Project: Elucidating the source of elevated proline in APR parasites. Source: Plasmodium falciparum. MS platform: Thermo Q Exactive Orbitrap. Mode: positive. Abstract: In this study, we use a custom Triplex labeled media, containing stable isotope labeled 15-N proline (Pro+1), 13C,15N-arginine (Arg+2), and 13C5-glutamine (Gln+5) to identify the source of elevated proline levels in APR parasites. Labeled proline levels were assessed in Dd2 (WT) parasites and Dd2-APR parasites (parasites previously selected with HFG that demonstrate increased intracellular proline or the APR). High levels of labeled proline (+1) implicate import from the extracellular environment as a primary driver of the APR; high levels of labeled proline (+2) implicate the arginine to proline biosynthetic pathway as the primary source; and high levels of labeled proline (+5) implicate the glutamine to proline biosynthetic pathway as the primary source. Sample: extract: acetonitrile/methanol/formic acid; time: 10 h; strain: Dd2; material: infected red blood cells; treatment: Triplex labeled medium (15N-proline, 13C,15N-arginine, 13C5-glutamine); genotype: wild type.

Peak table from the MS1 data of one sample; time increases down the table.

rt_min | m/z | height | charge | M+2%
1.89 | 157.086 | 1.7e5 | - | -
1.89 | 191.107 | 1.7e5 | - | -
1.89 | 157.123 | 1.7e5 | - | -
1.89 | 311.186 | 1.6e5 | - | -
1.89 | 177.091 | 1.6e5 | - | -
1.89 | 403.151 | 1.6e5 | - | -
1.89 | 137.133 | 1.6e5 | - | -
1.89 | 325.201 | 1.6e5 | - | -
1.89 | 417.337 | 1.6e5 | - | -
1.89 | 481.437 | 1.6e5 | - | -
1.89 | 295.154 | 1.5e5 | - | -
1.89 | 327.181 | 1.5e5 | - | -
1.89 | 309.206 | 1.5e5 | - | -
1.89 | 309.170 | 1.5e5 | - | -
1.89 | 285.170 | 1.5e5 | - | -
1.89 | 645.292 | 1.5e5 | - | -
1.89 | 194.082 | 1.5e5 | - | -
1.89 | 341.196 | 1.5e5 | - | -
1.89 | 313.165 | 1.5e5 | - | -
1.89 | 239.201 | 1.4e5 | - | -
1.89 | 91.054 | 1.4e5 | - | -
1.89 | 273.134 | 1.3e5 | - | -
1.89 | 189.128 | 1.3e5 | - | -
1.89 | 448.233 | 1.3e5 | - | -
1.89 | 581.562 | 1.3e5 | - | -
1.89 | 323.186 | 1.3e5 | - | -
1.89 | 496.208 | 1.3e5 | - | -
1.89 | 311.149 | 1.3e5 | - | -
1.89 | 347.124 | 1.3e5 | - | -
1.89 | 480.214 | 1.3e5 | - | -
1.89 | 285.133 | 1.3e5 | - | -
1.89 | 348.290 | 1.2e5 | - | -
1.89 | 399.326 | 1.2e5 | - | -
1.89 | 131.071 | 1.1e5 | - | -
1.89 | 337.274 | 1.1e5 | - | -
1.89 | 121.101 | 6.9e5 | - | -
1.89 | 183.102 | 6.1e5 | - | -
1.89 | 336.326 | 6.1e5 | 1 | -
1.89 | 256.227 | 6.1e5 | 1 | -
1.89 | 673.283 | 6.1e5 | 1 | -
1.89 | 326.306 | 5.8e5 | - | -
1.89 | 153.091 | 5.4e5 | - | -
1.89 | 167.107 | 5.3e5 | - | -
1.89 | 137.096 | 5.2e5 | - | -
1.89 | 300.290 | 5.2e5 | - | -
1.89 | 227.128 | 5.1e5 | - | -
1.89 | 111.081 | 5.1e5 | - | -
1.89 | 95.086 | 4.7e5 | - | -
1.89 | 211.133 | 4.7e5 | - | -
1.89 | 297.134 | 4.6e5 | - | -
1.89 | 333.145 | 4.6e5 | - | -
1.89 | 212.092 | 4.3e5 | - | -
1.89 | 401.342 | 4.2e5 | - | -
1.89 | 151.112 | 4.1e5 | - | -
1.89 | 152.071 | 4.1e5 | - | -
1.89 | 115.076 | 4.0e5 | - | -
1.89 | 141.091 | 3.9e5 | - | -
1.89 | 109.065 | 3.8e5 | - | -
1.89 | 179.107 | 3.5e5 | - | -
1.89 | 223.133 | 3.5e5 | - | -
1.89 | 125.096 | 3.5e5 | - | -
1.89 | 147.117 | 3.5e5 | - | -
1.89 | 254.212 | 3.4e5 | - | -
1.89 | 213.113 | 3.3e5 | - | -
1.89 | 377.327 | 3.3e5 | - | -
1.89 | 431.207 | 3.3e5 | - | -
1.89 | 135.117 | 3.3e5 | - | -
1.89 | 193.123 | 3.2e5 | - | -
1.89 | 241.144 | 3.1e5 | - | -
1.89 | 245.139 | 3.1e5 | - | -
1.89 | 424.364 | 3.1e5 | - | -
1.89 | 452.395 | 3.0e5 | - | -
1.89 | 139.112 | 2.9e5 | - | -
1.89 | 453.442 | 2.9e5 | - | -
1.89 | 209.118 | 2.7e5 | - | -
1.89 | 377.171 | 2.6e5 | - | -
1.89 | 558.246 | 2.6e5 | - | -
1.89 | 304.176 | 2.6e5 | - | -
1.89 | 237.149 | 2.5e5 | - | -
1.89 | 313.119 | 2.5e5 | - | -
1.89 | 198.149 | 2.5e5 | - | -
1.89 | 181.026 | 2.5e5 | - | -
1.89 | 151.076 | 2.5e5 | - | -
1.89 | 229.144 | 2.4e5 | - | -
1.89 | 405.166 | 2.4e5 | - | -
1.89 | 229.180 | 2.3e5 | - | -
1.89 | 177.128 | 2.3e5 | - | -
1.89 | 257.139 | 2.3e5 | - | -
1.89 | 125.060 | 2.2e5 | - | -
1.89 | 269.139 | 2.2e5 | - | -
1.89 | 367.336 | 2.2e5 | - | -
1.89 | 151.148 | 2.1e5 | - | -
1.89 | 163.148 | 2.1e5 | - | -
1.89 | 183.078 | 2.0e5 | - | -
1.89 | 200.165 | 2.0e5 | - | -
1.89 | 235.170 | 2.0e5 | - | -
1.89 | 163.112 | 2.0e5 | - | -
1.89 | 129.091 | 2.0e5 | - | -
1.89 | 231.123 | 2.0e5 | - | -
1.89 | 249.149 | 1.9e5 | - | -
